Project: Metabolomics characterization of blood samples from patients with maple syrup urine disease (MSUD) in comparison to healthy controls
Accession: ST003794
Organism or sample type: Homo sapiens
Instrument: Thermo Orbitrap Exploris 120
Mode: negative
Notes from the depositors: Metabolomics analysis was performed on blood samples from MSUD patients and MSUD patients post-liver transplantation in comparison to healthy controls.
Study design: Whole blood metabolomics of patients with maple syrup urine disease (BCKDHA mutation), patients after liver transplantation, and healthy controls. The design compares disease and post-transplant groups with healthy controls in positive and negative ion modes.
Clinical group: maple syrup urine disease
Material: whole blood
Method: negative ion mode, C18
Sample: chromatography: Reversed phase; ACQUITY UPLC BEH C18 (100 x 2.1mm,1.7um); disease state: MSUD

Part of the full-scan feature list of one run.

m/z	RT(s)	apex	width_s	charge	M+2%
227.937	27	2.4e5	1	-	-
517.001	27	2.1e5	1	-	-
479.949	27	1.8e5	1	-	-
423.022	27	1.8e5	1	-	-
494.971	27	1.3e5	2	-	-
417.948	27	8.8e4	1	-	-
578.020	27	8.1e4	1	-	-
296.820	27	7.9e4	1	-	-
364.082	27	7.2e4	1	-	-
526.997	27	7.1e4	2	-	-
445.978	27	7.4e5	1	-	-
356.999	27	6.0e5	1	-	-
444.980	27	5.8e5	1	-	-
356.990	27	5.4e5	2	-	-
331.948	27	5.3e5	2	-	-
157.863	27	5.1e5	1	-	-
343.948	27	4.6e5	1	-	-
362.929	27	3.7e5	1	-	-
319.044	27	3.3e5	1	-	-
479.092	27	1.5e5	2	-	-
447.031	27	1.1e5	1	-	-
138.971	27	7.7e4	2	-	-
569.008	27	7.5e4	1	-	-
289.996	27	5.9e4	1	-	-
429.021	28	7.1e5	1	-	-
389.060	28	6.6e5	1	-	-
269.916	28	6.3e5	1	-	-
149.009	28	6.0e5	1	-	-
175.036	28	5.0e5	1	-	-
358.948	28	4.2e5	1	-	-
156.866	28	2.8e5	1	-	-
85.029	28	2.8e5	2	-	-
427.007	28	2.6e5	1	-	-
321.023	28	2.2e5	1	-	-
182.997	28	2.0e5	2	-	-
284.978	28	1.8e5	1	-	-
521.103	28	1.7e5	1	-	-
243.028	28	1.7e5	1	-	-
345.963	28	1.6e5	2	-	-
210.931	28	1.2e5	1	-	-
